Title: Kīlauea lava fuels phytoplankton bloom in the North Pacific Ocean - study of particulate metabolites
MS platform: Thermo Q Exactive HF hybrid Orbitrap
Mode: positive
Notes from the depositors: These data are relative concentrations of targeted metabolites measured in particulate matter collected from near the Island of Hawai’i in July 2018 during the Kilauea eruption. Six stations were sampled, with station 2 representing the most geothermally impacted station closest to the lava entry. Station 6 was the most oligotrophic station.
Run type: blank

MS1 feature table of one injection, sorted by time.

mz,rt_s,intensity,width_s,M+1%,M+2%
170.1004,44,1.2e5,2,-,-
160.0968,44,1.1e5,3,-,-
313.9106,44,8.1e4,5,-,-
222.9197,44,7.9e4,9,-,-
153.0394,44,7.9e4,6,-,-
284.8699,45,2.6e5,7,-,-
267.9177,45,2.3e5,6,-,-
245.9357,45,2.1e5,10,-,-
93.1378,45,2.1e5,2,-,-
142.0518,45,2.0e5,8,-,-
260.9357,45,1.3e5,5,-,-
244.9016,45,1.2e5,6,-,-
352.8449,45,1.0e5,3,-,-
144.9344,45,9.6e4,7,-,-
98.0969,45,7.8e4,9,-,-
202.9972,45,3.5e5,11,-,-
306.8519,45,2.6e5,4,-,-
113.0601,45,2.3e5,27,-,-
139.1118,45,2.3e5,37,-,-
226.8910,45,1.7e5,6,-,-
157.1224,45,1.6e5,28,-,-
166.0645,45,1.6e5,7,-,-
183.9652,45,9.4e4,6,-,-
274.8209,45,6.0e4,2,-,-
143.1067,45,3.4e5,17,-,-
494.9873,45,2.4e5,3,-,-
116.1073,45,2.3e5,37,-,-
94.5473,45,2.0e5,6,-,-
101.0256,45,1.6e5,6,-,-
142.0864,45,9.3e4,3,-,-
231.1341,45,8.3e4,2,-,-
94.0657,46,6.0e5,27,-,-
454.9785,46,5.1e5,2,-,-
237.0315,46,4.7e5,3,16,-
141.0470,46,4.3e5,2,-,-
229.0428,46,4.2e5,2,24,-
122.5474,46,3.2e5,9,-,-
352.0588,46,3.0e5,3,-,-
432.0295,46,3.0e5,3,-,-
421.0307,46,2.1e5,3,-,-
516.9692,46,2.0e5,2,-,-
512.9374,46,1.9e5,2,-,-
216.5182,46,1.9e5,3,-,-
217.5347,46,1.9e5,2,-,-
374.0407,46,1.7e5,2,-,-
416.0518,46,1.7e5,2,-,-
208.5295,46,1.6e5,3,-,-
443.0128,46,1.6e5,2,-,-
456.9755,46,1.6e5,2,-,-
538.9514,46,1.6e5,2,-,-
115.9578,46,1.4e5,9,-,-
448.9615,46,1.3e5,2,-,-
432.9842,46,1.3e5,2,-,-
514.9344,46,1.2e5,2,-,-
419.0017,46,1.1e5,2,-,-
131.1181,46,1.1e5,3,-,-
393.0357,46,1.0e5,2,-,-
465.0074,46,1.0e5,2,-,-
458.9903,46,9.5e4,2,-,-
262.9328,46,9.2e4,4,-,-
168.0656,46,7.0e4,6,-,-
193.1201,46,6.2e4,6,-,-
145.0001,46,6.0e4,9,-,-
144.1020,46,3.3e5,4,-,-
180.0730,46,3.0e5,7,-,-
145.1084,46,2.9e5,3,-,-
153.0560,46,1.3e5,2,-,-
226.9516,46,1.3e5,4,-,-
198.0106,46,1.3e5,9,-,-
171.0057,46,1.3e5,9,-,-
220.9346,46,1.2e5,5,-,-
262.0497,46,1.1e5,9,-,-
225.5234,46,1.1e5,3,-,-
193.9738,46,1.1e5,7,-,-
278.8937,46,9.8e4,2,-,-
204.9571,46,9.4e4,4,-,-
257.8888,46,8.0e4,5,-,-
323.0912,46,5.5e4,8,-,-
112.0621,46,1.6e5,1,-,-
160.0369,46,1.1e5,2,-,-
185.0422,46,9.7e4,6,-,-
140.0706,46,7.8e4,3,-,-
155.9916,46,7.8e4,8,-,-
195.1210,46,7.3e4,8,-,-
152.9472,46,6.1e4,8,-,-
213.0361,47,3.8e5,3,-,-
158.9811,47,1.2e5,9,-,-
178.1438,47,1.0e5,3,-,-
91.0281,47,9.7e4,9,-,-
248.0457,47,7.6e4,4,-,-
193.0837,47,7.5e4,7,-,-
165.0135,47,6.7e4,2,-,-
270.9948,47,6.6e4,2,-,-
274.1763,47,5.9e4,2,-,-
215.9801,47,4.9e4,7,-,-
135.0030,47,6.3e5,3,-,-
156.9841,47,3.7e5,9,-,-
200.1395,47,2.2e5,4,-,-
413.0147,47,2.1e5,6,-,-
133.9681,47,1.3e5,10,-,-
155.0540,47,1.2e5,3,-,-
170.9578,47,7.5e4,8,-,-
174.9566,47,7.4e4,25,-,-
238.0000,47,5.6e4,3,-,-
230.9230,47,5.2e4,1,-,-
97.0401,47,6.1e5,2,-,-
127.0868,47,3.9e5,3,-,-
171.0679,47,1.5e5,5,-,-
110.5220,47,1.4e5,5,-,-
189.9591,47,1.3e5,77,-,-
106.0656,47,8.7e4,32,-,-
109.0764,47,5.9e4,6,-,-
143.0316,47,5.4e4,4,-,-
96.0449,48,2.2e5,3,-,-
391.0326,48,5.7e5,5,13,-
100.0398,48,9.1e4,9,-,-
152.0456,48,3.7e5,4,-,-
262.8880,48,3.3e5,7,-,-
157.0420,48,1.3e5,4,-,-
130.0977,48,1.3e5,3,-,-
235.9068,48,1.1e5,9,-,-
368.0538,48,7.1e4,3,-,-
191.0227,48,6.0e4,3,-,-
319.8796,48,5.8e4,5,-,-
183.9885,48,5.6e4,5,-,-
448.0243,48,5.5e4,3,-,-
107.0708,48,5.0e4,4,-,-
123.0490,48,4.5e4,3,-,-
95.0690,48,3.7e4,5,-,-
111.0557,49,4.3e5,2,-,-
192.1596,49,3.8e5,3,-,-
139.0754,49,2.8e5,11,-,-
136.0507,49,2.0e5,4,-,-
141.0659,49,1.7e5,4,-,-
152.0610,49,7.9e4,4,-,-
113.1077,49,6.1e4,27,-,-
404.8194,49,5.6e4,4,-,-
203.9980,49,5.6e4,6,-,-
195.1016,49,5.4e4,3,-,-
332.9551,49,5.2e4,5,-,-
160.0305,49,4.5e4,3,-,-
146.1176,49,4.6e5,3,-,-
122.0603,49,3.9e5,5,-,-
124.0971,49,7.4e4,3,-,-
123.0304,49,4.5e4,3,-,-
273.8612,49,4.4e4,2,-,-
153.0910,49,2.1e5,9,-,-
244.0238,50,1.4e5,9,-,-
174.0138,50,7.9e4,2,-,-
152.0322,50,5.4e4,1,-,-
218.9844,50,4.8e4,3,-,-
140.0213,50,4.7e4,4,-,-
286.9420,50,4.3e4,4,-,-
110.5220,50,1.8e5,2,-,-
255.0289,50,9.8e4,2,-,-
222.1126,50,8.6e4,6,-,-
165.9830,50,3.9e4,4,-,-
200.9913,50,3.9e4,3,-,-
102.0554,50,1.3e5,14,-,-
159.9641,50,5.1e4,2,-,-
204.9949,50,4.9e4,5,-,-
214.1549,51,1.1e5,3,-,-
116.1437,51,4.0e4,4,-,-
119.0495,51,3.2e4,2,-,-
160.1333,51,9.2e4,6,-,-
134.1177,51,6.7e4,3,-,-
120.0559,51,4.1e4,1,-,-
180.5747,51,3.6e4,2,-,-
109.5220,51,3.4e4,2,-,-
260.0014,51,2.6e5,6,-,-
110.5220,51,1.7e5,5,-,-
157.0860,51,1.6e5,40,-,-
99.0141,51,1.0e5,7,-,-
297.8976,51,8.9e4,6,-,-
196.0169,51,4.3e4,4,-,-
217.0821,51,3.5e4,2,-,-
255.9443,52,5.4e4,7,-,-
189.9798,52,5.1e4,5,-,-
186.9810,52,4.2e4,5,-,-
169.9977,52,4.2e4,5,-,-
220.9707,52,4.1e4,4,-,-
126.9556,52,3.7e4,4,-,-
125.0963,52,3.5e5,27,-,-
236.9853,52,2.2e5,5,-,-
216.0963,52,2.1e5,6,-,-
221.0078,52,1.6e5,7,-,-
215.0868,52,1.3e5,175,-,-
382.8374,52,1.2e5,7,-,-
169.1224,52,1.2e5,51,-,-
93.0704,52,9.1e4,45,-,-
185.1172,52,7.8e4,9,-,-
252.0456,52,7.0e4,12,-,-
147.9897,52,4.7e4,6,-,-
150.0914,52,4.5e4,3,-,-
133.9748,52,3.7e4,3,-,-
219.9782,52,3.6e4,2,-,-
177.0911,52,3.4e4,2,-,-
130.9666,52,2.8e5,96,-,-
109.1016,52,2.5e5,40,-,-
168.5650,52,1.5e5,8,-,-
